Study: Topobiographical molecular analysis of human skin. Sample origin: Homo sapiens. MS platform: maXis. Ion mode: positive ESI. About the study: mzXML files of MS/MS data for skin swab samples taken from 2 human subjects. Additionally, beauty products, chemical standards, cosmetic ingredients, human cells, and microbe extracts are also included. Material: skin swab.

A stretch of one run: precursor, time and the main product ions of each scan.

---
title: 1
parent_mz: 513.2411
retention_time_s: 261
m_z: [321.108, 143.014, 329.216, 353.226, 107.051, 173.075, 493.370, 183.101, 323.018, 248.008, 295.037, 496.134, 99.045, 119.048]
int: [1.00, 0.33, 0.27, 0.27, 0.27, 0.26, 0.24, 0.23, 0.22, 0.22, 0.22, 0.22, 0.21, 0.21]

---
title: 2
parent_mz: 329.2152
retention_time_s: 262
m_z: [149.058, 295.220, 105.033, 277.217, 107.082, 311.226, 275.197, 293.214, 157.121, 121.100, 294.215, 161.091, 187.112, 261.111]
int: [1.00, 0.23, 0.23, 0.20, 0.18, 0.18, 0.17, 0.17, 0.15, 0.14, 0.12, 0.09, 0.09, 0.09]

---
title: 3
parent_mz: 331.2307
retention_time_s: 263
m_z: [149.059, 105.032, 150.062, 211.131, 295.222, 277.217, 313.203, 245.089, 139.112, 295.184, 249.221, 268.135, 151.100, 158.120]
int: [1.00, 0.17, 0.12, 0.06, 0.06, 0.06, 0.06, 0.05, 0.04, 0.04, 0.04, 0.04, 0.04, 0.04]

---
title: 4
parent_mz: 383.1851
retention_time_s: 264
m_z: [381.214, 321.106, 153.086, 137.094, 166.996, 273.132, 284.173, 345.192, 236.094, 221.149, 331.180, 203.048, 241.099, 290.167]
int: [1.00, 0.58, 0.55, 0.53, 0.51, 0.51, 0.51, 0.51, 0.49, 0.47, 0.47, 0.45, 0.45, 0.45]

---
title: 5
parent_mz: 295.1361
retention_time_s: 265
m_z: [257.245, 293.210, 293.174, 277.213, 239.235, 221.143, 275.259, 241.153, 278.097, 177.123, 215.016, 231.101, 125.097, 231.210]
int: [1.00, 0.83, 0.65, 0.59, 0.55, 0.43, 0.43, 0.40, 0.40, 0.39, 0.35, 0.32, 0.31, 0.31]

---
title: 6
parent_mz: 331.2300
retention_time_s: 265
m_z: [149.059, 105.032, 150.061, 295.226, 277.214, 177.087, 278.221, 139.113, 293.208, 171.099, 201.108, 296.225, 294.211, 157.122]
int: [1.00, 0.32, 0.18, 0.16, 0.14, 0.11, 0.11, 0.10, 0.10, 0.08, 0.07, 0.07, 0.07, 0.06]

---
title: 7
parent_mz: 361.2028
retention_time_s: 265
m_z: [163.074, 105.032, 164.078, 106.033, 143.092, 359.207, 272.072, 139.076, 183.103, 185.005, 225.087]
int: [1.00, 0.33, 0.10, 0.09, 0.04, 0.04, 0.03, 0.03, 0.03, 0.03, 0.03]

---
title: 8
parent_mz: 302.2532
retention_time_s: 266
m_z: [266.247, 236.235, 264.232, 267.245, 300.061, 285.269, 200.196, 248.235, 237.239, 113.058, 225.151, 284.255, 183.170, 234.220]
int: [1.00, 0.21, 0.19, 0.16, 0.12, 0.11, 0.10, 0.09, 0.08, 0.08, 0.07, 0.07, 0.06, 0.06]

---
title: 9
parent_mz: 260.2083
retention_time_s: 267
m_z: [223.078, 106.084, 218.085, 104.059, 258.246, 139.083, 195.958, 247.301, 207.151, 202.072, 209.090, 258.084, 113.055, 230.244]
int: [1.00, 0.93, 0.83, 0.57, 0.57, 0.54, 0.54, 0.54, 0.52, 0.50, 0.50, 0.50, 0.48, 0.48]

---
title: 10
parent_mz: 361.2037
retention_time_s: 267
m_z: [163.074, 105.032, 143.105, 164.078, 106.035, 271.151, 165.078, 155.025, 125.134, 93.067, 113.096, 160.096, 117.062, 199.096]
int: [1.00, 0.39, 0.18, 0.18, 0.10, 0.09, 0.09, 0.05, 0.04, 0.04, 0.04, 0.04, 0.04, 0.04]

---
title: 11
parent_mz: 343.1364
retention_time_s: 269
m_z: [163.074, 105.033, 164.078, 226.215, 328.119, 142.091, 265.009]
int: [1.00, 0.23, 0.12, 0.07, 0.03, 0.03, 0.03]

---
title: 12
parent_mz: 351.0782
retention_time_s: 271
m_z: [177.086, 349.194, 105.031, 128.064, 329.056, 153.083, 301.092, 133.099, 255.112, 312.180, 113.133, 144.055, 145.097, 178.088]
int: [1.00, 0.86, 0.65, 0.38, 0.38, 0.37, 0.37, 0.35, 0.35, 0.35, 0.34, 0.34, 0.34, 0.34]

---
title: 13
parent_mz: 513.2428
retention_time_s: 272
m_z: [321.104, 463.331, 329.214, 217.082, 179.002, 470.988, 152.044, 511.291, 173.079, 355.674, 308.083, 321.198, 330.207, 463.262]
int: [1.00, 0.76, 0.70, 0.68, 0.66, 0.58, 0.54, 0.54, 0.52, 0.52, 0.50, 0.50, 0.50, 0.50]

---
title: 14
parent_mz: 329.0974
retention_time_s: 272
m_z: [149.058, 105.032, 177.090, 285.279, 286.280, 221.057, 232.927, 300.133, 304.284, 111.117, 181.121, 145.097, 327.208, 121.105]
int: [1.00, 0.36, 0.14, 0.10, 0.10, 0.09, 0.08, 0.08, 0.08, 0.08, 0.08, 0.07, 0.07, 0.07]

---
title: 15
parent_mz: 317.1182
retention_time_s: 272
m_z: [149.059, 105.031, 177.088, 106.036, 188.035, 183.071, 222.111, 97.967, 139.104, 145.080, 167.058, 204.007, 147.118, 150.061]
int: [1.00, 0.46, 0.24, 0.12, 0.09, 0.08, 0.08, 0.08, 0.08, 0.07, 0.07, 0.07, 0.07, 0.07]

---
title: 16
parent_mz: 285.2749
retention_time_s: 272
m_z: [240.230, 241.235, 105.033, 113.058, 111.113, 240.270, 153.127, 243.225, 267.058, 106.087, 240.294, 95.086, 260.077, 97.062]
int: [1.00, 0.17, 0.14, 0.08, 0.06, 0.06, 0.06, 0.06, 0.06, 0.05, 0.05, 0.05, 0.05, 0.05]

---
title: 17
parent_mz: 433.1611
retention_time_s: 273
m_z: [399.234, 227.131, 229.138, 246.139, 246.107, 365.307, 245.122, 278.156, 236.121, 273.182, 354.074, 293.220, 119.084, 313.168]
int: [1.00, 0.97, 0.97, 0.94, 0.79, 0.76, 0.74, 0.74, 0.71, 0.71, 0.71, 0.68, 0.65, 0.65]

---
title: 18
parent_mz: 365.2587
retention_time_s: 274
m_z: [262.213, 307.270, 243.098, 126.051, 157.064, 240.227, 268.086, 99.080, 319.245, 327.191, 362.762, 363.210, 105.033, 255.052]
int: [1.00, 0.72, 0.45, 0.36, 0.28, 0.25, 0.19, 0.18, 0.18, 0.18, 0.18, 0.18, 0.17, 0.17]

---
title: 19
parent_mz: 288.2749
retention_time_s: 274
m_z: [286.288, 241.235, 271.196, 162.036, 218.138, 200.124, 245.167, 192.056, 193.126, 197.022, 219.087, 127.151, 223.078, 235.117]
int: [1.00, 0.58, 0.58, 0.51, 0.51, 0.46, 0.44, 0.42, 0.42, 0.42, 0.42, 0.40, 0.40, 0.40]

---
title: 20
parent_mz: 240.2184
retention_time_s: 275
m_z: [163.074, 105.033, 179.008, 201.120, 135.079, 190.031, 159.116, 120.080, 174.131, 202.035, 207.128, 228.116, 106.036, 108.086]
int: [1.00, 0.20, 0.19, 0.19, 0.18, 0.18, 0.16, 0.15, 0.15, 0.15, 0.15, 0.15, 0.15, 0.15]

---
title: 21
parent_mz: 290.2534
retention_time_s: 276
m_z: [288.288, 272.255, 254.244, 256.253, 106.085, 201.107, 107.041, 192.001, 288.183, 195.068, 247.085, 270.271, 271.163, 132.080]
int: [1.00, 0.08, 0.06, 0.05, 0.05, 0.04, 0.04, 0.04, 0.04, 0.04, 0.04, 0.04, 0.04, 0.04]

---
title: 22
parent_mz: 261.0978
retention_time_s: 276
m_z: [148.007, 253.074, 217.111, 137.088, 209.153, 203.048, 234.051, 259.156, 113.060, 127.075, 168.993, 181.105, 187.147, 213.111]
int: [1.00, 0.97, 0.90, 0.79, 0.79, 0.76, 0.76, 0.76, 0.72, 0.72, 0.72, 0.72, 0.72, 0.72]

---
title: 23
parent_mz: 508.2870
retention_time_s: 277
m_z: [273.168, 473.273, 401.215, 474.276, 111.042, 402.219, 201.110, 101.059, 274.171, 491.284, 129.053, 492.284, 265.119, 475.279]
int: [1.00, 0.82, 0.70, 0.21, 0.17, 0.15, 0.13, 0.12, 0.12, 0.09, 0.06, 0.04, 0.04, 0.04]

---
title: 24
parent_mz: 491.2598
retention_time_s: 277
m_z: [273.168, 401.216, 473.274, 201.111, 111.043, 274.171, 402.219, 101.058, 474.276, 129.053, 403.219]
int: [1.00, 0.68, 0.40, 0.18, 0.18, 0.13, 0.13, 0.10, 0.08, 0.04, 0.03]

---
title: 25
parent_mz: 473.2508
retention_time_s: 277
m_z: [401.214, 201.111, 111.043, 402.219, 255.157, 273.169, 101.058, 129.053, 256.160, 183.101, 227.130, 202.115, 112.044, 245.139]
int: [1.00, 0.56, 0.31, 0.25, 0.16, 0.16, 0.11, 0.10, 0.08, 0.06, 0.05, 0.05, 0.05, 0.05]

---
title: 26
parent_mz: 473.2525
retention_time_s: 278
m_z: [401.216, 201.110, 111.043, 402.219, 273.167, 255.156, 101.058, 129.053, 183.100, 202.114, 274.173, 403.220]
int: [1.00, 0.48, 0.23, 0.21, 0.16, 0.16, 0.14, 0.08, 0.07, 0.07, 0.04, 0.03]

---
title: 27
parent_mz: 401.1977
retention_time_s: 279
m_z: [201.110, 111.044, 273.168, 255.159, 101.058, 183.100, 265.117, 129.052, 202.112, 165.083, 163.075, 273.106, 112.042, 293.053]
int: [1.00, 0.27, 0.22, 0.20, 0.19, 0.12, 0.09, 0.07, 0.07, 0.06, 0.06, 0.05, 0.04, 0.04]

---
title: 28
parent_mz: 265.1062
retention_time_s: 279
m_z: [229.089, 257.068, 111.041, 141.022, 129.021, 238.093, 230.093, 147.030, 203.021, 202.063, 185.010, 159.030, 221.028, 167.000]
int: [1.00, 0.58, 0.38, 0.31, 0.27, 0.23, 0.22, 0.20, 0.19, 0.18, 0.17, 0.17, 0.16, 0.16]

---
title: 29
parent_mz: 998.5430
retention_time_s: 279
m_z: [513.266, 273.168, 201.110, 508.310, 491.283, 473.273, 401.215, 111.043, 510.257, 509.313, 129.053, 510.759, 492.287, 474.277]
int: [1.00, 0.76, 0.68, 0.67, 0.53, 0.43, 0.31, 0.28, 0.19, 0.17, 0.17, 0.16, 0.16, 0.15]

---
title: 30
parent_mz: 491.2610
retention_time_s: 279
m_z: [273.168, 401.216, 473.273, 201.110, 402.220, 274.172, 474.277, 111.043, 101.058, 129.053, 475.280, 275.170, 403.223]
int: [1.00, 0.93, 0.45, 0.32, 0.19, 0.16, 0.15, 0.13, 0.11, 0.06, 0.04, 0.04, 0.03]

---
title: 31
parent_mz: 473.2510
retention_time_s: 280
m_z: [401.216, 201.108, 273.166, 402.216, 253.137, 172.111, 256.158, 257.136, 262.117, 274.166, 129.054, 111.042, 255.156, 265.115]
int: [1.00, 0.39, 0.32, 0.20, 0.16, 0.16, 0.15, 0.14, 0.13, 0.13, 0.12, 0.11, 0.11, 0.10]

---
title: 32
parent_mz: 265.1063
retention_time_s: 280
m_z: [229.086, 257.066, 203.021, 123.016, 165.040, 185.009, 202.069, 261.078, 127.106, 213.087, 129.020, 131.084, 161.129, 223.087]
int: [1.00, 0.66, 0.53, 0.44, 0.42, 0.42, 0.39, 0.39, 0.38, 0.36, 0.34, 0.34, 0.34, 0.34]

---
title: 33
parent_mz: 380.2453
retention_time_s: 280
m_z: [201.111, 345.225, 245.137, 163.131, 145.120, 363.230, 217.103, 202.114, 246.141, 129.054, 255.155, 183.099, 364.236, 289.161]
int: [1.00, 0.60, 0.51, 0.36, 0.33, 0.26, 0.20, 0.16, 0.16, 0.14, 0.14, 0.10, 0.10, 0.10]

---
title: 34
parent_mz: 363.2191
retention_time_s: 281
m_z: [164.076, 201.112, 163.073, 163.132, 245.138, 105.030, 106.035, 273.168, 265.119, 346.227, 345.222, 129.054, 312.107, 111.045]
int: [1.00, 0.89, 0.70, 0.50, 0.47, 0.47, 0.41, 0.35, 0.31, 0.31, 0.29, 0.27, 0.23, 0.22]

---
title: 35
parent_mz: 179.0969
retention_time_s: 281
m_z: [123.042, 161.094, 105.031, 118.075, 177.090, 162.099, 119.063, 103.055, 132.028, 156.062, 105.071, 115.055, 167.055, 107.071]
int: [1.00, 0.38, 0.25, 0.17, 0.13, 0.12, 0.07, 0.07, 0.07, 0.07, 0.06, 0.06, 0.06, 0.06]

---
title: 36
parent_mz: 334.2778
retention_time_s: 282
m_z: [149.057, 150.062, 105.032, 316.280, 298.270, 161.095, 311.063, 106.034, 141.106, 219.008, 247.113, 136.117, 317.287, 151.056]
int: [1.00, 0.41, 0.30, 0.25, 0.12, 0.11, 0.11, 0.09, 0.06, 0.06, 0.06, 0.06, 0.06, 0.06]

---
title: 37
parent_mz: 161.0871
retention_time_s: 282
m_z: [105.032, 146.070, 118.073, 115.051, 117.069, 105.072, 116.066, 135.044, 141.960, 91.053, 102.045, 131.086, 144.987, 151.058]
int: [1.00, 0.74, 0.62, 0.41, 0.35, 0.26, 0.24, 0.23, 0.23, 0.22, 0.22, 0.22, 0.22, 0.22]

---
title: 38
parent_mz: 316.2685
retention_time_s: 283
m_z: [280.262, 149.057, 281.264, 250.250, 298.272, 150.061, 105.032, 177.087, 278.243, 197.188, 263.237, 161.099, 127.075, 299.272]
int: [1.00, 0.44, 0.26, 0.25, 0.17, 0.13, 0.12, 0.11, 0.10, 0.08, 0.07, 0.07, 0.06, 0.06]

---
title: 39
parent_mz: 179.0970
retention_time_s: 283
m_z: [105.032, 123.043, 161.095, 177.089, 118.076, 162.095, 117.069, 105.067, 147.029, 177.039, 96.038, 91.052, 136.077, 124.076]
int: [1.00, 0.79, 0.54, 0.45, 0.20, 0.18, 0.17, 0.16, 0.14, 0.11, 0.10, 0.10, 0.10, 0.09]

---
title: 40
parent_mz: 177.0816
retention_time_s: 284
m_z: [105.033, 123.043, 106.036]
int: [1.00, 0.26, 0.10]

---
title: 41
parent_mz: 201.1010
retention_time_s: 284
m_z: [129.053, 111.042, 101.059, 155.104, 139.004, 185.007, 105.032, 130.059, 167.001, 173.094, 199.062, 147.065, 176.009, 125.094]
int: [1.00, 0.87, 0.28, 0.16, 0.15, 0.14, 0.13, 0.13, 0.12, 0.11, 0.09, 0.09, 0.08, 0.08]

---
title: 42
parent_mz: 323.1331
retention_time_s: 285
m_z: [177.090, 105.032, 201.111, 178.093, 123.042]
int: [1.00, 0.19, 0.14, 0.11, 0.04]

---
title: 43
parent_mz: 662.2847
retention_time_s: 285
m_z: [345.129, 177.090, 323.148, 105.032, 340.172, 178.093, 337.105, 346.131, 201.109, 324.148, 338.116, 365.131, 202.113, 179.098]
int: [1.00, 0.77, 0.43, 0.20, 0.19, 0.16, 0.14, 0.14, 0.13, 0.08, 0.07, 0.07, 0.06, 0.06]

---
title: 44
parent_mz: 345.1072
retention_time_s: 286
m_z: [163.074, 105.033, 164.076, 295.222, 254.245, 241.238, 106.037, 291.202, 273.106, 316.774, 137.025, 233.067, 285.986, 127.070]
int: [1.00, 0.48, 0.22, 0.11, 0.08, 0.07, 0.06, 0.06, 0.05, 0.05, 0.04, 0.04, 0.04, 0.04]

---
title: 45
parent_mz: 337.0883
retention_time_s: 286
m_z: [177.089, 335.179, 201.108, 105.032, 314.050, 215.144, 209.064, 202.007, 335.219, 223.075, 100.076, 295.032, 137.127, 229.153]
int: [1.00, 0.26, 0.18, 0.18, 0.17, 0.16, 0.14, 0.14, 0.14, 0.13, 0.13, 0.13, 0.12, 0.12]

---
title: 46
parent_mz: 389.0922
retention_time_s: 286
m_z: [387.180, 273.027, 105.029, 307.232, 387.284, 371.217, 151.112, 227.129, 217.085, 283.159, 275.091, 139.045, 149.015, 238.071]
int: [1.00, 0.72, 0.40, 0.40, 0.36, 0.33, 0.31, 0.31, 0.30, 0.30, 0.29, 0.28, 0.28, 0.28]

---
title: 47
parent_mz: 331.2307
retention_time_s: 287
m_z: [149.058, 105.031, 295.223, 150.061, 277.212, 313.230, 151.060, 151.092, 148.111, 285.687, 286.171, 298.232, 106.037, 255.124]
int: [1.00, 0.25, 0.14, 0.12, 0.12, 0.10, 0.08, 0.05, 0.05, 0.05, 0.05, 0.05, 0.05, 0.05]

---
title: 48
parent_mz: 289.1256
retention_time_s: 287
m_z: [173.129, 272.147, 249.054, 111.046, 179.101, 255.204, 259.093, 106.088, 196.138, 163.073, 176.020, 236.084, 245.185, 169.035]
int: [1.00, 1.00, 0.76, 0.71, 0.68, 0.68, 0.68, 0.66, 0.63, 0.61, 0.61, 0.61, 0.61, 0.58]

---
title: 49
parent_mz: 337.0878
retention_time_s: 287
m_z: [335.218, 177.093, 257.245, 115.096, 239.971, 167.099, 245.129, 314.058, 105.037, 124.083, 170.057, 217.123, 239.195, 294.013]
int: [1.00, 0.27, 0.16, 0.15, 0.15, 0.15, 0.14, 0.14, 0.13, 0.13, 0.13, 0.13, 0.13, 0.13]

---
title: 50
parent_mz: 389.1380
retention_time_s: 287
m_z: [387.176, 177.091, 105.032, 253.219, 215.016, 233.155, 201.070, 349.191, 386.877, 273.023, 311.116, 255.156, 257.040, 123.081]
int: [1.00, 0.54, 0.42, 0.23, 0.23, 0.21, 0.18, 0.18, 0.18, 0.17, 0.17, 0.15, 0.15, 0.15]

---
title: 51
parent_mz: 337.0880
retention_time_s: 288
m_z: [335.217, 177.090, 335.297, 334.294, 267.029, 335.181, 152.977, 198.190, 319.185, 105.037, 149.056, 316.282, 178.994, 226.174]
int: [1.00, 0.16, 0.13, 0.13, 0.12, 0.11, 0.09, 0.09, 0.09, 0.08, 0.08, 0.08, 0.08, 0.08]

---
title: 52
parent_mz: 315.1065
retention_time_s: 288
m_z: [149.059, 105.032, 177.087, 150.060, 123.077, 131.084, 211.165, 287.161, 106.035, 107.045, 163.076, 175.114, 147.113, 213.189]
int: [1.00, 0.48, 0.24, 0.18, 0.09, 0.08, 0.08, 0.08, 0.08, 0.08, 0.08, 0.08, 0.08, 0.08]

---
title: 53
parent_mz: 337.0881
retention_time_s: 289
m_z: [335.219, 314.048, 335.304, 127.119, 163.154, 105.033, 126.985, 195.179, 321.148, 263.000, 108.037, 257.056, 303.193, 335.182]
int: [1.00, 0.17, 0.15, 0.11, 0.11, 0.11, 0.11, 0.11, 0.11, 0.10, 0.10, 0.10, 0.10, 0.10]

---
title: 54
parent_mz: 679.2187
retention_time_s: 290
m_z: [365.135, 337.103, 366.139, 338.105, 227.124, 337.159, 335.217, 149.061, 179.111, 480.241, 211.133, 296.039, 372.271, 167.022]
int: [1.00, 0.56, 0.26, 0.12, 0.07, 0.05, 0.05, 0.05, 0.05, 0.05, 0.04, 0.04, 0.04, 0.04]

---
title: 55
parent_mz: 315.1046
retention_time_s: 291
m_z: [149.058, 105.031, 106.037, 177.090, 150.060, 279.198, 215.176, 228.128, 280.262, 238.090, 178.094, 125.059, 227.096, 137.129]
int: [1.00, 0.42, 0.15, 0.15, 0.13, 0.11, 0.10, 0.09, 0.08, 0.08, 0.07, 0.07, 0.07, 0.07]

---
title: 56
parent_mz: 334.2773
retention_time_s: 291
m_z: [149.058, 105.031, 150.061, 332.314, 293.126, 316.281, 151.065, 106.035, 155.069, 206.996, 248.108, 151.087, 116.054, 149.977]
int: [1.00, 0.36, 0.34, 0.30, 0.11, 0.10, 0.10, 0.08, 0.08, 0.08, 0.07, 0.07, 0.07, 0.07]

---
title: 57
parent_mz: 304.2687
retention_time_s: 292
m_z: [286.272, 268.260, 287.274, 238.250, 269.268, 113.059, 256.262, 107.084, 285.280, 272.115, 215.100, 258.185, 267.139, 277.149]
int: [1.00, 0.41, 0.29, 0.25, 0.21, 0.18, 0.18, 0.14, 0.13, 0.12, 0.11, 0.11, 0.11, 0.11]

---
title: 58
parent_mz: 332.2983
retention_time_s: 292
m_z: [149.059, 105.032, 98.983, 174.990, 176.989, 295.216, 330.228, 91.051, 291.201, 140.981, 177.088, 133.101, 171.101, 196.097]
int: [1.00, 0.22, 0.12, 0.10, 0.10, 0.05, 0.05, 0.04, 0.04, 0.04, 0.04, 0.04, 0.04, 0.04]

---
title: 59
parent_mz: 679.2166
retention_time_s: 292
m_z: [365.135, 337.102, 366.136, 338.109, 350.982, 163.071, 125.072, 139.043, 333.318, 636.716, 375.195, 376.198, 501.320, 145.119]
int: [1.00, 0.33, 0.24, 0.16, 0.10, 0.07, 0.05, 0.05, 0.05, 0.05, 0.05, 0.05, 0.05, 0.05]

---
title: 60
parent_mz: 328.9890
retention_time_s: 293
m_z: [149.058, 98.982, 174.991, 293.209, 105.032, 176.988, 252.997, 294.277, 295.286, 286.280, 250.999, 192.996, 312.293, 285.273]
int: [1.00, 0.75, 0.67, 0.21, 0.16, 0.15, 0.14, 0.11, 0.10, 0.09, 0.09, 0.08, 0.08, 0.07]

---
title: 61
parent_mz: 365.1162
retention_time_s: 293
m_z: [363.174, 243.096, 105.034, 277.207, 363.215, 192.070, 297.871, 125.104, 223.051, 348.986, 207.094, 269.070, 218.199, 295.228]
int: [1.00, 0.28, 0.26, 0.19, 0.18, 0.15, 0.14, 0.14, 0.14, 0.13, 0.13, 0.13, 0.12, 0.12]

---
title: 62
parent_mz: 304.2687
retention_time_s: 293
m_z: [286.287, 113.098, 236.106, 257.268, 223.991, 233.146, 237.106, 111.110, 145.122, 268.263, 168.095, 209.881, 230.253, 263.094]
int: [1.00, 0.64, 0.58, 0.56, 0.52, 0.50, 0.50, 0.46, 0.46, 0.46, 0.44, 0.44, 0.44, 0.44]

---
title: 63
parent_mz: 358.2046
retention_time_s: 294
m_z: [163.073, 105.031, 164.076, 141.086, 163.101, 325.198, 157.121, 279.193, 223.075, 106.038, 195.074, 242.135, 139.045, 174.982]
int: [1.00, 0.45, 0.12, 0.09, 0.06, 0.05, 0.05, 0.05, 0.04, 0.04, 0.04, 0.04, 0.04, 0.04]

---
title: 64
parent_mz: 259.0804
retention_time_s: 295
m_z: [217.080, 103.076, 195.171, 257.245, 257.043, 97.066, 111.043, 187.165, 117.088, 106.070, 236.091, 163.078, 191.035, 179.138]
int: [1.00, 0.67, 0.67, 0.53, 0.52, 0.50, 0.48, 0.48, 0.47, 0.45, 0.43, 0.41, 0.41, 0.40]

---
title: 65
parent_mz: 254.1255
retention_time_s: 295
m_z: [177.089, 115.074, 105.032, 163.075, 178.092, 121.101, 123.039, 116.076, 180.175, 165.082, 197.014, 210.065, 97.025, 138.062]
int: [1.00, 0.93, 0.47, 0.17, 0.16, 0.09, 0.08, 0.07, 0.07, 0.06, 0.06, 0.06, 0.06, 0.06]

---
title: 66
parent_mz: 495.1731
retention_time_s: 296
m_z: [259.093, 261.107, 260.095, 493.315, 105.032, 357.288, 193.088, 260.148, 360.199, 427.205, 175.114, 237.109, 273.093, 367.206]
int: [1.00, 0.20, 0.12, 0.10, 0.09, 0.07, 0.07, 0.06, 0.06, 0.06, 0.06, 0.06, 0.06, 0.06]

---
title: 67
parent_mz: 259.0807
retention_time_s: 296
m_z: [217.078, 257.247, 123.079, 141.090, 243.113, 236.170, 209.199, 76.950, 164.078, 223.061, 129.091, 161.096, 167.073, 211.199]
int: [1.00, 0.80, 0.62, 0.57, 0.57, 0.49, 0.46, 0.44, 0.44, 0.41, 0.39, 0.39, 0.39, 0.39]

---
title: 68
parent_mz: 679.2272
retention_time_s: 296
m_z: [365.133, 337.102, 366.139, 335.216, 338.106, 677.344, 367.209, 194.214, 368.143, 163.081, 167.104, 163.147, 223.096, 228.131]
int: [1.00, 0.74, 0.45, 0.11, 0.09, 0.08, 0.07, 0.06, 0.06, 0.06, 0.06, 0.06, 0.06, 0.06]

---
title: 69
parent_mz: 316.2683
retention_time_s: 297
m_z: [149.058, 105.032, 177.088, 298.273, 150.061, 280.261, 106.035, 123.044, 203.184, 269.142, 107.045, 178.025, 254.249, 281.259]
int: [1.00, 0.45, 0.42, 0.23, 0.22, 0.17, 0.13, 0.10, 0.07, 0.07, 0.06, 0.06, 0.06, 0.06]

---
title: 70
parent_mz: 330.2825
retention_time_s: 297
m_z: [149.059, 105.032, 294.277, 150.061, 264.269, 295.280, 109.101, 277.213, 276.264, 201.090, 312.287, 193.091, 319.085, 99.044]
int: [1.00, 0.25, 0.25, 0.12, 0.07, 0.07, 0.06, 0.05, 0.05, 0.04, 0.04, 0.03, 0.03, 0.03]

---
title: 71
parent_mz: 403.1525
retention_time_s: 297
m_z: [163.074, 105.032, 387.201, 365.133, 306.138, 185.116, 258.099, 401.225, 114.051, 164.016, 215.019, 129.054, 256.167, 273.162]
int: [1.00, 0.52, 0.41, 0.40, 0.39, 0.31, 0.27, 0.27, 0.26, 0.26, 0.26, 0.25, 0.25, 0.25]

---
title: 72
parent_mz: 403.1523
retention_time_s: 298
m_z: [201.111, 401.213, 129.053, 202.115, 329.157, 183.100, 163.075, 111.041, 255.156, 286.197, 184.099, 311.146, 330.153, 105.032]
int: [1.00, 0.36, 0.32, 0.23, 0.18, 0.18, 0.16, 0.15, 0.14, 0.09, 0.08, 0.08, 0.08, 0.08]

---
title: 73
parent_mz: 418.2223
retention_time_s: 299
m_z: [401.215, 201.110, 402.219, 329.158, 202.112, 129.053, 111.042, 101.058, 330.162, 403.216, 147.062, 331.160, 311.144, 112.047]
int: [1.00, 0.50, 0.24, 0.22, 0.15, 0.10, 0.08, 0.08, 0.07, 0.07, 0.05, 0.05, 0.04, 0.03]

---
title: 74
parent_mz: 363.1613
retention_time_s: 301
m_z: [163.072, 164.078, 105.032, 177.088, 165.076, 243.097, 241.138, 321.103, 345.958, 168.100, 348.255, 145.025, 107.043, 153.090]
int: [1.00, 0.68, 0.51, 0.26, 0.22, 0.20, 0.18, 0.18, 0.13, 0.12, 0.12, 0.12, 0.11, 0.11]

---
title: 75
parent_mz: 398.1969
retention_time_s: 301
m_z: [177.090, 363.178, 105.033, 259.154, 364.180, 338.112, 123.042, 178.093, 337.132, 266.107, 390.715, 201.113, 106.035, 227.057]
int: [1.00, 0.86, 0.36, 0.26, 0.14, 0.13, 0.12, 0.12, 0.10, 0.08, 0.08, 0.08, 0.08, 0.08]

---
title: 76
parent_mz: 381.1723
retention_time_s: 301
m_z: [177.089, 105.032, 363.176, 178.094, 195.099, 259.149, 379.248, 163.079, 211.078, 344.027, 157.980, 179.089, 204.100, 321.109]
int: [1.00, 0.27, 0.24, 0.17, 0.15, 0.13, 0.12, 0.10, 0.10, 0.10, 0.09, 0.09, 0.09, 0.09]

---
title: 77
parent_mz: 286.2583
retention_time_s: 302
m_z: [268.261, 238.246, 269.263, 233.197, 243.225, 270.196, 151.070, 109.112, 131.111, 215.994, 217.193, 261.242, 267.201, 227.078]
int: [1.00, 0.18, 0.16, 0.09, 0.08, 0.07, 0.06, 0.05, 0.05, 0.05, 0.05, 0.05, 0.05, 0.05]

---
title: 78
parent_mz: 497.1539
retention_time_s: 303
m_z: [261.108, 303.120, 337.099, 183.133, 495.269, 477.321, 323.071, 143.088, 177.087, 295.150, 311.137, 351.181, 198.031, 257.161]
int: [1.00, 0.59, 0.56, 0.49, 0.49, 0.46, 0.44, 0.43, 0.43, 0.43, 0.43, 0.43, 0.41, 0.41]

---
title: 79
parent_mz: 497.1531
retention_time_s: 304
m_z: [241.084, 105.031, 261.112, 495.210, 379.138, 259.098, 377.259, 166.096, 242.089, 157.089, 147.075, 209.156, 222.138, 227.123]
int: [1.00, 0.70, 0.62, 0.59, 0.44, 0.41, 0.39, 0.37, 0.37, 0.36, 0.34, 0.34, 0.34, 0.34]

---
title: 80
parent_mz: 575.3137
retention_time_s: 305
m_z: [387.236, 369.222, 557.333, 539.322, 227.124, 415.231, 245.136, 337.103, 125.094, 558.338, 388.233, 540.320, 397.212, 171.099]
int: [1.00, 0.80, 0.72, 0.68, 0.62, 0.52, 0.50, 0.49, 0.40, 0.33, 0.30, 0.26, 0.26, 0.23]

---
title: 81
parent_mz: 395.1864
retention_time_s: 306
m_z: [177.089, 178.091, 201.108, 195.101, 105.032, 273.168, 129.051, 274.169, 321.330, 378.322, 143.107, 361.252, 106.033, 175.040]
int: [1.00, 0.17, 0.16, 0.13, 0.09, 0.09, 0.08, 0.07, 0.07, 0.07, 0.06, 0.06, 0.06, 0.06]

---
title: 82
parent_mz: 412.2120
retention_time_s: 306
m_z: [177.089, 105.033, 201.110, 178.093, 273.169, 217.081, 347.110, 218.082, 123.045, 223.191, 299.153, 151.070, 297.032, 129.051]
int: [1.00, 0.24, 0.13, 0.12, 0.11, 0.09, 0.08, 0.08, 0.08, 0.07, 0.06, 0.05, 0.05, 0.05]

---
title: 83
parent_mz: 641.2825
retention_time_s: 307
m_z: [603.328, 201.109, 111.044, 602.326, 639.312, 639.341, 329.134, 256.159, 155.102, 606.325, 639.413, 269.191, 442.231, 446.128]
int: [1.00, 0.82, 0.64, 0.57, 0.52, 0.52, 0.46, 0.45, 0.41, 0.39, 0.39, 0.36, 0.36, 0.36]

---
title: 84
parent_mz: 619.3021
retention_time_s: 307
m_z: [401.215, 601.320, 201.110, 602.322, 273.169, 111.042, 473.273, 402.219, 129.052, 202.112, 529.261, 274.176, 101.059, 474.277]
int: [1.00, 0.90, 0.79, 0.41, 0.38, 0.30, 0.22, 0.22, 0.16, 0.13, 0.11, 0.10, 0.09, 0.09]

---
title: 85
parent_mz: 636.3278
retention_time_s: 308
m_z: [601.321, 201.111, 401.215, 602.324, 273.167, 529.260, 111.043, 619.327, 101.058, 473.271, 129.053, 620.332, 274.177, 402.218]
int: [1.00, 0.82, 0.63, 0.44, 0.38, 0.31, 0.30, 0.27, 0.25, 0.17, 0.16, 0.14, 0.14, 0.11]

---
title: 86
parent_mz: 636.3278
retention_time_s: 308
m_z: [601.321, 201.110, 401.215, 273.167, 111.042, 602.321, 619.334, 529.263, 129.054, 402.218, 473.273, 620.331, 101.058, 337.102]
int: [1.00, 0.75, 0.70, 0.44, 0.38, 0.36, 0.32, 0.25, 0.24, 0.23, 0.17, 0.13, 0.10, 0.09]

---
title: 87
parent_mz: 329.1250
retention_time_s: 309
m_z: [149.058, 191.178, 135.113, 315.124, 275.081, 105.033, 286.283, 269.265, 165.090, 153.127, 268.261, 267.272, 111.079, 257.088]
int: [1.00, 0.41, 0.22, 0.21, 0.18, 0.12, 0.12, 0.12, 0.10, 0.09, 0.09, 0.08, 0.08, 0.08]

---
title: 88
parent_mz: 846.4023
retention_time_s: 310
m_z: [415.209, 119.084, 135.078, 437.189, 432.235, 416.213, 107.085, 281.135, 401.218, 433.247, 417.215, 431.164, 442.167, 225.024]
int: [1.00, 0.39, 0.37, 0.36, 0.34, 0.33, 0.22, 0.19, 0.13, 0.11, 0.09, 0.09, 0.08, 0.08]

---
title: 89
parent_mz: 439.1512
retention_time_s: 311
m_z: [437.187, 228.074, 229.069, 403.703, 245.061, 316.155, 221.149, 328.223, 340.808, 211.127, 255.102, 204.129, 116.058, 133.097]
int: [1.00, 0.82, 0.57, 0.57, 0.55, 0.53, 0.49, 0.49, 0.49, 0.47, 0.47, 0.45, 0.43, 0.43]

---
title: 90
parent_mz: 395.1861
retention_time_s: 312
m_z: [177.090, 105.033, 201.110, 273.168, 377.192, 178.091, 123.042, 101.058, 183.098, 106.035, 232.079, 165.131, 271.153, 378.207]
int: [1.00, 0.28, 0.17, 0.16, 0.14, 0.11, 0.10, 0.09, 0.09, 0.09, 0.07, 0.07, 0.07, 0.06]

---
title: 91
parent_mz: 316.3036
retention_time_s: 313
m_z: [149.058, 105.034, 177.087, 226.085, 178.091, 150.064, 109.106, 143.024, 106.089, 111.044, 203.021, 235.084, 164.078, 275.083]
int: [1.00, 0.53, 0.35, 0.26, 0.21, 0.19, 0.14, 0.13, 0.12, 0.11, 0.11, 0.11, 0.11, 0.11]
